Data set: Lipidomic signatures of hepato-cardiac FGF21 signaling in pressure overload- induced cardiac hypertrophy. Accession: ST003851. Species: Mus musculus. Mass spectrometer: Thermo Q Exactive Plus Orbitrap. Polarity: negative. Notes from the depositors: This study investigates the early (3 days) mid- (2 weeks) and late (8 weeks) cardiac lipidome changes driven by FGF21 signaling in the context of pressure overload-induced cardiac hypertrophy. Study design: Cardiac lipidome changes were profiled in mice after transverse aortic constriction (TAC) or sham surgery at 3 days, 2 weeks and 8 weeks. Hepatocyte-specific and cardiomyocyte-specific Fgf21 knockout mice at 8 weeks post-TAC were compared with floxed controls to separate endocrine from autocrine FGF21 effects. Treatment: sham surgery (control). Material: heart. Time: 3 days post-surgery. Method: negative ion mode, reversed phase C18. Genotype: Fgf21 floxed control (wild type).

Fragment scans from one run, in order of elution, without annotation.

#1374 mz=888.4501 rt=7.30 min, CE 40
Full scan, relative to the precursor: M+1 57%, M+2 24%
#mass/charge	Relative intensity
78.9575	100.00
98.9475	40.31
99.9242	24.91
114.9482	10.12
115.9191	15.49
152.9951	13.27
179.8913	17.35
196.8944	36.08
276.0921	11.04
281.2483	25.46
295.9221	9.48
405.3218	10.36
411.0101	12.22
544.2114	10.93
777.7881	11.85
828.3972	14.21
870.4508	15.30
888.4434	45.90

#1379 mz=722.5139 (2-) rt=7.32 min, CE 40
#mass/charge	Relative intensity
140.0103	3.27
156.3943	1.58
160.5617	1.33
177.8153	1.61
196.0377	2.14
257.2282	1.65
279.2328	100.00
301.2168	6.52
309.1687	1.76
325.4930	1.60
340.3065	1.86
442.2744	2.83
460.2860	7.84
722.5145	56.88
934.3608	1.67
1389.3938	1.94

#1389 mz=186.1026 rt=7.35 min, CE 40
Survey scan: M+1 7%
#mass/charge	Relative intensity
56.0730	1.98
69.9651	2.65
92.9942	4.46
116.9944	3.98
142.8966	3.35
145.0756	3.40
166.9913	2.80
170.0714	19.85
186.1028	100.00

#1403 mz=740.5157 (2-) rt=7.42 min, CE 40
#mass/charge	Relative intensity
121.9996	1.64
140.0106	7.68
196.0363	3.10
255.2329	33.67
256.2365	33.08
257.2387	10.53
259.2423	2.19
260.2494	1.90
303.2325	37.13
304.2359	51.90
305.2389	23.82
452.2774	2.82
453.2817	5.50
454.2827	3.66
558.2795	1.33
740.5173	100.00
762.6112	1.21
1371.1154	1.43

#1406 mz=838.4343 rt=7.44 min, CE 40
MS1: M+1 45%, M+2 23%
#mass/charge	Relative intensity
78.9574	100.00
92.0343	6.26
99.9242	17.88
114.9483	8.03
115.9192	8.76
116.9266	7.65
125.1363	5.98
141.9592	9.20
152.9945	15.47
179.8911	21.63
196.8943	38.87
218.8500	7.07
255.2329	29.35
283.2640	11.23
284.2686	10.22
303.2327	8.03
327.2320	7.60
390.7622	8.22
420.2617	9.80
518.1912	7.30
751.5165	13.15
778.3933	18.93
778.5688	16.16
838.4302	58.06

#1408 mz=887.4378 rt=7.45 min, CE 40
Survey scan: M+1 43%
#mass/charge	Relative intensity
78.9574	100.00
152.9951	7.93
167.0441	5.56
196.0377	18.57
255.2339	12.57
256.2370	6.90
450.9750	6.85
509.1991	10.27
511.2123	13.51
555.2045	28.83
575.0599	6.67
603.1964	7.95
607.1937	7.67
795.4305	10.09

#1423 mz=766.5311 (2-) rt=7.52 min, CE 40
#mass/charge	Relative intensity
116.2682	1.89
125.3369	2.46
140.0106	4.78
150.9513	2.11
194.9274	1.99
196.0384	4.07
199.0145	2.02
241.2177	12.88
242.2209	11.42
243.2237	2.51
255.2329	36.94
256.2365	29.59
257.2388	9.25
281.2489	3.03
282.2515	5.27
303.2332	15.08
304.2356	6.32
305.2382	2.46
329.2493	17.97
330.2519	30.54
331.2563	17.72
392.8704	2.23
452.2768	3.55
453.2787	2.32
454.2856	3.00
655.5106	2.68
706.5334	24.71
766.5325	100.00

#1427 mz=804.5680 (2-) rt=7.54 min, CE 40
#mass/charge	Relative intensity
140.1604	2.36
152.4232	2.04
168.0419	6.84
202.3229	2.23
224.0663	2.32
255.2336	26.76
256.2361	21.63
257.2399	7.87
269.2483	27.47
279.2330	39.92
280.2360	37.72
281.2396	16.19
283.2428	6.96
327.2336	24.58
456.9042	2.50
494.3269	5.58
647.9285	2.54
743.5467	8.45
744.5479	100.00

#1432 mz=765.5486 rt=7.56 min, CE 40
#mass/charge	Relative intensity
58.9146	1.87
59.0122	7.62
70.0721	1.93
78.9575	50.00
122.0001	4.83
140.0107	21.88
152.9948	3.55
183.8455	1.69
196.0370	9.59
241.2178	21.94
242.2206	13.40
255.2333	95.07
256.2366	63.57
259.2444	2.44
281.2488	27.32
282.2530	17.25
285.2585	6.42
286.2610	4.51
303.2330	43.82
304.2362	36.18
329.2493	100.00
330.2528	94.34
452.2780	9.68
453.2792	8.04
469.9932	2.09
478.2874	2.95
479.2966	4.86
705.5293	26.10

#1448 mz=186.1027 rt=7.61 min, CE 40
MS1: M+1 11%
#mass/charge	Relative intensity
51.0557	1.92
116.9943	5.50
145.0759	4.49
166.9918	4.70
170.0715	17.33
186.1028	100.00

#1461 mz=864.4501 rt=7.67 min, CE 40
#mass/charge	Relative intensity
78.9575	100.00
99.9244	29.86
114.9484	6.23
115.9197	14.21
141.9590	6.77
152.9948	10.18
168.0421	5.94
179.8914	16.26
180.8991	5.35
196.8946	34.30
224.0703	5.50
248.9963	5.11
269.2487	54.54
281.2494	18.08
283.2445	14.20
318.1571	5.22
327.2335	69.97
420.8616	4.98
494.3270	8.99
772.2122	6.20
804.4086	21.18
804.5654	72.07
846.4388	12.14
864.4485	55.27

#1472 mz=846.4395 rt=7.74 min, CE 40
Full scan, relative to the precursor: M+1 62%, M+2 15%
#mass/charge	Relative intensity
62.9625	4.05
78.9575	100.00
79.9981	2.91
99.9244	26.61
114.9480	9.19
115.9190	14.93
116.9271	6.64
124.0899	3.10
134.9842	3.70
138.8947	2.91
141.9591	12.52
177.9125	3.32
179.8914	34.50
180.8989	10.47
196.8943	49.98
219.9239	3.95
239.2392	16.37
283.7095	3.86
346.3886	3.91
375.2327	12.83
423.0152	3.25
500.1900	5.85
502.2049	32.84
518.2040	4.11
520.2132	6.01
532.3015	2.98
632.4221	3.52
652.5191	3.42
653.4785	3.83
786.3956	13.88
828.4341	16.24
846.4435	32.28

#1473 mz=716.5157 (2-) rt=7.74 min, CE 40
#mass/charge	Relative intensity
120.0416	3.16
140.0103	5.99
142.0988	2.99
171.1603	2.80
255.2335	42.99
256.2362	40.21
257.2404	12.40
279.2328	56.49
280.2364	61.52
281.2393	27.59
630.7129	3.48
716.5165	100.00
1356.1647	3.62

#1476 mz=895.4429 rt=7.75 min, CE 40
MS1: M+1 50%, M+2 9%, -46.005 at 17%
#mass/charge	Relative intensity
67.9304	6.28
78.9575	100.00
139.9067	9.49
170.8896	7.63
187.8927	13.00
405.7402	6.32
436.2839	12.03
491.1863	9.61
493.2050	14.15
495.2165	19.17
511.2151	31.49
539.2076	64.31
803.4345	27.49

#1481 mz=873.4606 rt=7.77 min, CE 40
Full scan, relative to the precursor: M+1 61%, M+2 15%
#mass/charge	Relative intensity
66.0213	5.81
67.9311	6.70
78.9574	71.83
84.0835	5.93
85.0576	6.43
89.0836	6.21
99.9245	13.68
115.9193	31.79
116.9273	21.34
126.0389	6.02
150.1705	6.96
152.9959	6.94
179.8917	20.10
196.8946	27.25
236.9260	7.17
263.2315	7.33
269.9022	6.18
279.2307	9.36
283.2646	16.53
387.8076	6.24
403.1683	7.37
699.4952	10.16
873.4613	100.00

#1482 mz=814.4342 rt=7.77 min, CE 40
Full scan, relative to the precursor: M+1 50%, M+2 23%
#mass/charge	Relative intensity
78.9575	93.70
79.8724	11.78
99.9242	26.44
104.0211	12.03
114.9482	10.52
115.9193	20.51
118.1069	9.60
141.9589	15.32
179.8912	14.87
196.7802	12.22
196.8938	40.87
255.2334	33.64
260.7828	11.30
279.2336	32.91
283.2458	14.56
307.2635	12.08
327.2340	60.94
351.9606	11.33
531.4641	12.00
572.3633	12.62
616.0107	12.18
746.5127	15.99
754.3860	23.71
814.4311	100.00

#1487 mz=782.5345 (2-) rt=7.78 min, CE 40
#mass/charge	Relative intensity
114.2870	2.90
118.4810	2.70
134.3177	3.13
140.0105	5.25
171.8741	2.90
207.7691	2.91
227.1496	2.89
255.2350	3.78
279.2324	7.82
281.2490	32.86
321.2434	100.00
322.5974	3.30
478.2925	5.27
714.5173	3.89
782.5366	60.40
1541.8042	3.70

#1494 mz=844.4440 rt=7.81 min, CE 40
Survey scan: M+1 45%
#mass/charge	Relative intensity
78.9575	100.00
97.9300	20.37
106.9815	6.87
113.9248	15.81
139.9645	10.31
175.1518	6.81
177.8967	29.59
178.9044	15.09
194.8997	42.09
202.9298	7.10
239.2389	22.06
375.2335	10.17
500.2096	17.70
699.5016	9.04
784.4088	17.22
826.4296	11.14
840.4307	8.29
844.4449	36.94

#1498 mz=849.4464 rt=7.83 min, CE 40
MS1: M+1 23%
#mass/charge	Relative intensity
78.9575	100.00
80.9619	5.94
99.9246	8.00
101.9226	8.56
115.9194	9.44
116.9196	7.47
152.9948	23.82
179.8911	12.23
181.8905	6.85
196.8948	18.07
197.8945	14.65
198.8930	6.27
240.2428	7.26
257.1706	5.60
283.2664	8.59
297.2794	19.69
298.2838	10.61
327.2332	14.67
328.2386	13.02
433.2715	7.18
435.0677	6.70
503.2034	7.04
504.2098	16.81
505.2082	9.42
762.5152	10.17
789.4005	14.56
831.4409	19.07
849.4469	23.13

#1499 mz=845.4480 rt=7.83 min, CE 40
#mass/charge	Relative intensity
78.9575	100.00
97.9300	19.70
177.8970	24.62
178.9045	16.63
194.8997	34.74
235.7765	10.52
279.8320	9.45
532.0466	12.04
532.7394	12.03
785.4123	16.46
845.4464	53.61

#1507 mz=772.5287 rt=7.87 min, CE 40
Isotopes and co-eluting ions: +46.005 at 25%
#mass/charge	Relative intensity
78.9575	43.80
140.0103	6.56
146.8929	4.73
283.2436	30.44
327.2336	100.00
327.2703	9.27
329.2473	11.88
444.2945	6.30
462.2980	21.95
770.9303	6.20
772.5263	35.03

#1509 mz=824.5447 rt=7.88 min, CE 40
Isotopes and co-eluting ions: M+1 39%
#mass/charge	Relative intensity
59.0122	7.18
78.9575	13.00
116.1161	6.72
198.0182	8.39
283.2629	57.08
303.2332	100.00
402.9617	7.90
419.2586	8.13
698.9702	9.58
824.5475	64.45

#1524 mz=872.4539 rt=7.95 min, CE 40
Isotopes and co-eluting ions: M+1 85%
#mass/charge	Relative intensity
67.0227	3.97
78.9575	100.00
90.0572	3.91
99.9186	4.70
99.9242	31.86
114.9483	5.40
115.9194	13.88
141.9588	5.70
179.8914	25.00
180.8995	10.79
196.8946	42.19
265.2528	7.56
401.2491	10.38
445.1631	4.63
445.8229	4.59
528.2195	22.11
546.2322	5.56
726.1730	6.24
812.4133	12.59
854.4503	11.20
872.4544	27.78

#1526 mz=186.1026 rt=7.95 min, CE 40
#mass/charge	Relative intensity
82.0946	3.67
139.8842	3.88
142.8974	6.26
158.8922	4.16
170.0713	18.33
186.1030	100.00

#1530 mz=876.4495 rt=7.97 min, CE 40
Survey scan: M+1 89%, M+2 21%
#mass/charge	Relative intensity
78.9575	100.00
96.9684	7.82
99.9244	25.32
114.9475	6.94
115.9195	22.95
141.9589	12.41
152.9948	8.14
179.8916	30.52
180.8993	8.46
196.0376	8.65
196.8941	46.14
204.9239	6.45
260.1789	7.05
269.2477	35.33
405.2455	8.92
532.2157	26.71
816.4066	14.64
858.4373	14.77
876.4518	57.67

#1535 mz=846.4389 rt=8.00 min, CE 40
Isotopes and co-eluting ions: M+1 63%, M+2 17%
#mass/charge	Relative intensity
62.9624	1.95
78.9575	100.00
96.9685	2.36
99.9244	27.76
114.9481	7.75
115.9194	13.79
116.9272	4.73
134.9842	2.14
141.9591	10.15
163.8969	2.58
177.9124	4.00
178.8837	5.77
179.8913	31.57
180.8989	10.09
194.8785	4.39
196.8942	54.30
204.9226	2.81
205.9308	2.56
219.9239	4.90
239.2384	22.49
239.2621	1.75
327.2341	3.16
375.2315	12.61
393.2441	1.95
436.2829	2.74
459.1615	4.19
460.1659	2.24
500.1861	4.70
502.2036	31.32
518.1991	3.26
520.2157	5.16
744.4993	3.77
786.3953	21.06
828.4291	19.96
842.4136	4.23
846.4401	41.94

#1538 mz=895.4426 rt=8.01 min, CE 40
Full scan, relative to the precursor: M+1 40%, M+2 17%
#mass/charge	Relative intensity
62.8913	6.00
78.9575	100.00
170.8887	8.24
196.0366	8.74
393.4173	8.29
436.2846	11.24
437.2850	9.87
493.1997	10.91
495.2155	23.63
511.2110	29.35
539.2073	53.81
656.9352	7.67
803.4326	23.29

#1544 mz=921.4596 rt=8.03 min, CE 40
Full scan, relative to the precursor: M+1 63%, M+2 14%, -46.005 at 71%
#mass/charge	Relative intensity
78.9574	100.00
139.9070	8.76
155.9017	11.88
170.8883	9.12
177.9051	6.51
180.8978	7.45
187.8918	11.55
222.1301	6.56
312.1281	7.08
463.3041	9.58
519.2170	8.76
521.2314	8.62
535.2092	8.55
537.2280	21.01
565.2231	49.58
829.4528	20.57
852.8354	8.01
884.4838	8.23

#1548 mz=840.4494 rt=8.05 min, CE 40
#mass/charge	Relative intensity
59.0121	4.37
62.9521	1.66
78.0544	1.81
78.9575	31.81
80.9311	1.63
99.9244	5.64
115.9194	2.36
128.0115	1.59
141.1056	2.02
141.9587	2.53
152.9946	4.97
168.0424	5.06
179.8925	3.64
186.0184	2.03
196.8947	7.08
205.1143	1.75
224.0685	2.27
259.2441	3.71
269.2487	59.67
279.2332	5.82
281.2477	4.84
303.2327	100.00
327.2312	4.61
339.2107	1.64
494.3255	10.23
513.0291	2.24
525.5726	1.88
772.5284	5.46
780.4178	3.67
780.5571	80.71
840.4454	16.37

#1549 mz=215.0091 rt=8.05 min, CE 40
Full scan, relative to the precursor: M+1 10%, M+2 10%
#mass/charge	Relative intensity
79.9330	1.86
116.9944	4.24
128.9947	3.20
131.8686	1.74
144.0078	11.67
147.0057	2.91
159.1069	1.90
166.9916	7.36
174.9998	3.02
186.9982	2.09
194.9872	8.67
195.0059	4.48
215.0101	100.00

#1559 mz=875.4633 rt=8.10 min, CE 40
#mass/charge	Relative intensity
78.9575	100.00
99.9245	10.24
100.9243	10.99
115.9193	12.79
116.9192	6.29
146.0451	5.91
179.8908	18.07
196.8940	24.33
198.8938	8.54
370.1523	6.95
531.2238	10.72
737.9599	7.24
815.4138	12.93
857.4502	14.18
870.3920	7.56
875.4686	36.84

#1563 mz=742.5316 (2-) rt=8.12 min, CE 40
#mass/charge	Relative intensity
126.4629	3.22
140.0098	7.10
140.0887	2.69
169.2646	2.79
196.0378	3.50
279.2326	61.87
280.2361	68.75
281.2451	43.48
282.2518	36.08
283.2548	17.86
326.4840	3.76
480.2998	3.62
742.5324	100.00
798.7812	3.21

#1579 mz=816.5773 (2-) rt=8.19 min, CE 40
#mass/charge	Relative intensity
255.2331	5.80
267.2332	27.20
269.2480	6.29
279.2327	10.38
281.2481	66.50
293.2493	9.27
307.2653	5.55
329.2478	6.38
363.8711	2.62
748.5184	3.07
756.5568	100.00
889.2268	3.19

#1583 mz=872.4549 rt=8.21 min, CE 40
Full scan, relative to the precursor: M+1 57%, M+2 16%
#mass/charge	Relative intensity
62.9626	2.08
78.9575	100.00
96.9678	2.21
99.9243	28.71
114.9478	7.51
115.9194	15.42
116.9272	4.35
134.9836	2.63
141.9588	9.31
163.8960	2.50
177.9113	3.05
178.8833	3.06
179.8912	33.89
180.8991	9.60
194.8783	2.30
196.8943	49.00
204.9239	2.51
219.9228	4.89
262.9645	1.90
265.2547	10.22
327.2340	2.08
401.2480	11.24
419.2574	2.41
485.1765	2.84
486.1861	1.72
507.1221	2.72
526.2037	4.24
528.1439	2.38
528.2192	28.42
544.2144	2.81
546.2324	5.52
770.5131	4.02
812.4109	17.76
854.4448	16.58
868.4285	5.63
872.4564	39.65

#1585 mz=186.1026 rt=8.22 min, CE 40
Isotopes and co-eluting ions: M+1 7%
#mass/charge	Relative intensity
89.8807	1.94
92.9938	2.50
99.9242	3.46
115.9190	3.80
116.9943	5.62
125.0949	3.10
145.0759	3.73
158.8917	3.00
164.0028	2.56
166.9922	4.06
170.0712	19.97
181.8729	2.23
186.1027	100.00

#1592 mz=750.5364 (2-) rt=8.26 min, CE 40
#mass/charge	Relative intensity
126.4469	1.68
134.5026	1.45
140.0103	5.50
157.0751	1.75
159.0380	1.48
201.4146	1.77
283.2428	5.65
284.2457	7.96
285.2501	3.09
292.3103	1.63
303.2331	2.92
327.2333	18.90
328.2367	28.93
329.2397	15.00
420.2895	2.77
421.2919	3.09
422.2952	2.95
438.2993	6.90
439.3018	11.13
440.3061	7.87
515.9918	1.93
750.5374	100.00
1445.8865	2.15

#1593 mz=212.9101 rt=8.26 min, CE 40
#mass/charge	Relative intensity
68.9942	4.72
70.9922	1.71
95.1149	1.56
112.9842	4.12
116.9944	5.52
118.9229	100.00
125.0827	1.84
128.9942	2.06
142.9923	1.95
144.9893	4.69
152.9953	3.18
164.9958	5.82
172.9855	3.16
173.0016	4.58
179.1745	1.49
192.9901	14.75
193.0071	3.14
212.9106	28.25

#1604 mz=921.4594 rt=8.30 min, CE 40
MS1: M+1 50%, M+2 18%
#mass/charge	Relative intensity
77.8959	4.93
78.9575	100.00
155.9017	9.66
187.8920	9.75
194.2213	6.68
312.1049	6.49
517.2068	9.41
519.2202	11.79
521.2329	10.91
535.2146	8.76
537.2274	19.03
553.2208	7.97
565.2218	49.76
582.9471	6.96
786.2211	7.82
829.4584	15.93
879.6838	7.99
895.0646	6.92

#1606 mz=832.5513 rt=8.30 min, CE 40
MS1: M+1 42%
#mass/charge	Relative intensity
57.9234	7.66
63.0738	7.75
78.9574	25.15
96.0224	7.78
283.2430	24.98
327.2339	93.99
522.3182	18.97
576.1216	8.90
832.5546	100.00

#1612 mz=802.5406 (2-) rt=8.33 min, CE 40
#mass/charge	Relative intensity
123.9256	3.19
130.6734	3.08
140.0106	6.09
150.6806	2.98
168.0423	4.31
255.2335	48.41
279.2325	85.89
283.2403	8.96
295.2638	32.81
327.2340	37.82
356.5149	3.67
407.2328	3.41
458.8968	3.88
480.3161	4.38
492.3139	6.92
521.7190	3.34
656.4252	3.43
735.9081	3.85
742.5416	100.00
752.5663	5.26
802.5422	58.45
1210.1898	3.82
